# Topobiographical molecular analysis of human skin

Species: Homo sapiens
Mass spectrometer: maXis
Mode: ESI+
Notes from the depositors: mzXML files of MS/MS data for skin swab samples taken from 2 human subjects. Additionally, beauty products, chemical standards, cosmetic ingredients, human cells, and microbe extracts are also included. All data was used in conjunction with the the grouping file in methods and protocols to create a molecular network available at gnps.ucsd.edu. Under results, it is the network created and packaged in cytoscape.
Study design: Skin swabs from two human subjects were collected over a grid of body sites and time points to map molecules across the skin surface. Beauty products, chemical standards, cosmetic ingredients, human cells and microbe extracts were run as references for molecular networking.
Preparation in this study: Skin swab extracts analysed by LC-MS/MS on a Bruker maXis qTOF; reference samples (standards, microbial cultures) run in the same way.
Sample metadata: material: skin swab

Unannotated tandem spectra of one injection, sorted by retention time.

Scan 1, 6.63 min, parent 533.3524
m/z 146.094:67,147.049:75,189.040:67,221.138:57,240.094:59,243.163:40,349.202:57,353.233:65,399.217:51,451.359:86,452.367:62,456.240:54,469.386:40,489.315:105,531.346:40,533.347:999.

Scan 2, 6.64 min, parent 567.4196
m/z 133.087:59,145.083:37,177.110:31,189.113:36,255.232:999,256.235:188,257.236:24,329.267:20,361.292:21,362.295:20,373.294:50,461.347:32,523.383:35.

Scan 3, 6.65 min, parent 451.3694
m/z 111.118:35,113.132:83,117.090:74,127.148:41,133.086:999,134.089:118,135.099:37,169.195:177,170.199:36,177.113:602,178.119:62,195.123:121,213.221:228,214.221:34,221.140:122,239.150:169,257.248:390,258.250:59,265.163:58,283.176:781,284.179:117,301.274:221,302.276:61,319.287:37,363.312:66,407.337:483,408.342:173,451.363:732.

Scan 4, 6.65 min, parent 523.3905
m/z 109.101:24,133.085:93,145.085:108,189.112:57,255.232:999,256.235:302,257.238:22,329.267:27,356.296:26,373.293:84,374.295:35,417.320:47.

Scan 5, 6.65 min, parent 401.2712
m/z 162.988:66,163.028:66,189.037:76,205.036:76,223.142:69,224.140:76,245.154:66,252.152:63,255.230:66,281.244:423,282.251:43,296.298:245,297.306:53,312.183:66,331.214:76,359.223:63,371.239:63,375.247:53,385.185:93,399.364:53,401.267:999.

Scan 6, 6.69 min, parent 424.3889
m/z 95.089:65,117.096:65,123.115:53,133.086:279,135.100:59,151.095:172,171.198:56,177.111:287,187.864:68,195.120:62,213.219:68,221.141:115,239.149:253,239.202:53,240.148:70,257.249:93,258.254:104,282.253:62,320.290:48,322.314:90,324.326:999,325.328:115,363.310:45,364.319:59,383.183:250,407.336:709,408.339:428,409.339:84.

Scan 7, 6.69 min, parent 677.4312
m/z 114.107:204,133.089:999,144.072:292,146.096:510,177.112:445,221.124:226,232.130:350,255.233:306,256.236:532,283.264:481,284.264:248,297.213:460,311.294:233,315.169:204,322.203:204,326.166:226,394.993:219,409.048:211,416.038:211,460.979:241,502.311:211,503.315:241,506.387:233,600.460:277,657.466:219,671.386:219,674.489:241,675.580:394.

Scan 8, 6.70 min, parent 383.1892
m/z 133.086:176,155.177:88,177.115:71,195.125:205,196.129:105,283.236:88,324.330:71,361.218:96,363.313:364,364.317:100,365.320:79,383.185:999.

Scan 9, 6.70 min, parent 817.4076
m/z 117.092:150,133.086:233,144.077:105,168.109:113,177.111:240,190.118:161,207.784:105,220.143:113,221.141:342,233.062:116,254.138:139,257.136:109,283.260:143,309.276:214,311.294:999,312.297:192,317.719:105,327.293:124,344.923:105,419.221:165,478.886:105,525.278:113,569.314:120,695.062:105,747.030:109,814.586:210,815.597:259,817.395:192.

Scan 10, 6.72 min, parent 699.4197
m/z 124.080:96,133.085:363,146.097:146,175.096:109,177.112:118,188.107:217,199.127:127,221.139:313,232.125:143,243.151:202,255.230:109,267.268:93,271.171:90,281.244:999,282.250:279,283.260:149,286.181:96,298.991:93,311.292:509,312.297:127,355.321:112,359.923:99,361.202:199,362.206:115,409.282:121,443.380:118,605.422:279,618.628:90.

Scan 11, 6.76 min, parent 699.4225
m/z 102.068:240,117.090:115,124.082:162,133.086:352,144.075:112,146.093:125,155.099:180,171.139:172,175.094:102,177.113:102,190.124:130,210.119:154,221.138:170,230.158:91,255.227:91,265.167:219,281.245:999,282.252:201,283.263:490,284.267:170,309.193:94,311.294:190,339.725:128,361.202:235,363.204:117,601.495:91,605.420:112,696.642:89.

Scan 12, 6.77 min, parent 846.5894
m/z 117.090:112,124.081:219,133.086:470,143.107:168,155.099:142,171.139:715,177.113:508,199.169:142,221.139:245,254.140:121,277.165:130,283.260:505,284.266:136,295.695:106,309.193:121,311.296:706,312.295:204,353.223:171,441.274:109,443.373:133,748.530:115,829.548:136,830.545:145,831.562:213,843.030:121,844.466:142,844.749:115,846.584:999.

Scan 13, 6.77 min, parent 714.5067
m/z 102.066:132,133.086:187,144.074:97,165.081:101,171.138:805,177.111:125,221.002:97,221.138:337,243.155:163,281.246:135,283.261:101,311.293:999,312.300:454,355.324:104,393.233:97,437.247:104,528.835:111,561.436:108,587.654:101,611.330:132,619.295:132,635.441:108,663.609:101,709.799:111,710.011:111,712.264:163,712.461:104,714.501:767.

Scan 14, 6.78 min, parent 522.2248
m/z 105.032:182,109.096:125,145.086:102,162.014:125,227.194:96,228.200:227,255.230:108,281.240:102,283.273:125,312.302:125,330.189:125,348.189:91,383.185:91,420.182:74,451.999:114,522.220:999.

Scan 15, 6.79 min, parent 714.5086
m/z 117.091:88,131.066:72,133.085:360,145.089:82,146.093:160,155.100:108,166.092:100,168.108:100,171.137:999,172.139:96,175.097:78,177.110:310,199.123:82,199.170:70,221.136:180,235.792:100,254.143:78,265.166:64,284.264:66,311.295:392,312.300:186,361.207:76,393.004:68,612.875:76,697.471:164,698.475:206,699.487:72,714.500:578.

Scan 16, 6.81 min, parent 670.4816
m/z 102.070:152,133.086:143,140.065:81,144.077:70,146.092:76,155.097:121,171.137:999,172.143:101,177.111:247,193.105:67,199.126:84,221.137:73,243.142:67,250.821:70,255.235:138,283.264:171,311.292:244,312.305:70,339.711:76,459.329:70,504.363:73,603.848:76,635.365:73,642.717:73,653.445:334,654.454:160,655.461:76,670.474:775.

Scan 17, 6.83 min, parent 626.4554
m/z 133.084:146,135.122:106,171.138:999,172.141:309,188.101:102,190.122:110,219.120:171,232.130:102,239.239:122,271.168:114,272.186:102,283.260:361,284.266:183,298.184:110,307.215:114,311.292:219,353.214:130,386.947:110,394.263:102,418.280:102,422.503:106,442.041:102,445.761:122,487.543:102,609.413:467,610.425:183,619.379:126,626.448:585.

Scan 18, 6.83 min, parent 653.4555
m/z 115.080:90,124.079:86,133.087:237,144.106:90,168.111:93,171.138:999,172.143:126,177.111:190,177.988:97,180.114:90,186.116:83,188.099:79,190.120:101,199.123:144,232.124:90,243.145:90,283.262:126,311.294:115,315.219:129,359.203:97,375.361:90,383.754:115,443.334:86,462.769:86,523.113:104,571.991:83,631.841:93,634.397:90.

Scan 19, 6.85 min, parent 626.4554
m/z 99.045:37,109.100:78,111.118:37,142.939:37,146.097:48,171.139:999,172.140:191,177.118:43,188.098:40,239.780:40,243.154:65,255.230:59,271.194:56,277.201:40,287.171:41,289.838:41,303.068:43,333.227:67,374.221:41,449.361:41,459.329:98,460.350:60,503.355:40,609.418:162,610.429:86,611.438:56,614.367:38,626.450:464.

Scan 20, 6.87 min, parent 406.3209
m/z 95.082:33,101.060:27,119.085:27,133.091:33,145.086:27,146.090:28,207.122:54,227.201:999,228.204:252,287.943:28,301.226:27,325.273:979,326.273:289,327.276:21,389.292:78,390.290:57.

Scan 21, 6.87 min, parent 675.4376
m/z 171.140:50,177.113:37,230.152:40,239.085:36,248.152:39,255.234:40,277.099:36,283.264:112,284.262:51,297.175:42,298.177:37,307.258:51,333.234:35,345.725:36,346.021:40,386.724:46,531.313:66,532.330:65,555.113:42,557.401:66,575.416:134,576.418:119,597.401:44,597.451:44,655.466:60,663.468:58,672.476:44,675.432:999.

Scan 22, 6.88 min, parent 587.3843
m/z 102.065:13,133.083:34,166.095:15,171.136:38,173.139:13,177.108:15,187.028:15,187.096:14,195.083:16,221.133:15,227.231:13,232.133:14,243.148:15,253.182:14,255.231:21,265.164:13,283.268:22,308.237:15,327.201:23,421.188:13,482.303:15,509.399:29,510.432:22,528.885:13,552.311:16,567.400:19,576.884:13,587.376:999.

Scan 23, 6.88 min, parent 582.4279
m/z 109.107:44,122.081:56,133.084:56,143.104:115,171.137:999,172.142:113,177.108:44,179.120:82,199.166:113,230.157:44,255.228:68,265.142:48,283.259:58,284.275:52,289.201:157,309.276:62,333.226:50,365.268:48,369.013:50,371.285:50,415.301:107,417.784:52,459.349:50,563.827:56,565.395:155,566.392:98,567.406:46,582.421:432.

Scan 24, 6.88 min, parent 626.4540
m/z 133.084:122,141.039:69,143.107:250,155.100:75,171.138:999,172.140:128,176.913:66,177.106:147,188.109:72,199.168:256,200.174:106,208.059:66,221.134:119,241.816:75,255.231:91,283.262:140,284.259:87,287.188:75,298.167:72,333.191:94,344.255:69,377.249:91,609.422:200,610.419:181,623.066:78,623.403:75,623.761:87,626.450:618.

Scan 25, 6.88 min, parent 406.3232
m/z 95.087:24,101.062:21,128.115:26,133.082:21,183.177:29,227.201:743,228.204:120,229.208:37,325.000:21,325.271:999,326.274:175,327.277:35,359.274:21,389.295:63,390.293:23.

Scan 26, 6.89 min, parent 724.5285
m/z 125.095:71,133.086:188,144.084:79,146.094:73,151.152:73,161.120:71,166.090:144,168.109:132,177.116:129,189.111:73,271.188:120,283.261:91,297.223:71,307.262:835,308.267:261,315.227:120,348.763:71,359.238:91,416.298:82,707.493:497,708.500:209,718.017:79,721.384:132,721.466:109,722.114:82,722.387:79,722.468:73,724.521:999.

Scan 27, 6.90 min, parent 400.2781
m/z 99.115:26,107.069:581,108.076:26,127.148:24,187.027:263,188.025:24,205.042:25,219.995:28,245.232:35,268.148:26,296.293:94,297.301:54,303.289:999,304.295:190,305.297:44,319.284:26,320.313:25,356.198:29,367.228:29,383.241:75,384.246:25,385.235:26,397.249:40,398.251:26,398.339:29.

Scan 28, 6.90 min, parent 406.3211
m/z 101.062:22,145.087:24,226.875:25,227.201:999,228.203:143,229.211:30,245.189:22,264.249:22,325.271:789,326.273:210,327.279:39,389.287:52.

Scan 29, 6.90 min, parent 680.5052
m/z 109.099:97,133.087:100,177.111:129,210.115:74,233.139:97,233.784:77,262.172:74,265.164:74,277.209:86,283.261:507,285.700:74,296.213:77,298.171:112,306.699:80,307.263:884,308.270:318,309.277:89,311.294:260,312.294:80,415.345:77,440.283:89,561.393:80,565.348:77,600.463:177,663.468:999,664.468:409,665.472:89,678.933:106.

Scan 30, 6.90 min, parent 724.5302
m/z 95.084:78,119.084:78,121.105:135,145.087:92,177.118:96,221.141:99,283.172:78,287.177:81,289.248:85,301.181:103,307.264:475,308.266:195,311.300:149,315.218:131,325.267:99,328.176:85,336.862:81,458.029:110,479.268:110,597.478:78,642.464:85,644.484:78,663.459:135,707.491:808,708.499:280,709.500:216,716.095:96,724.524:999.
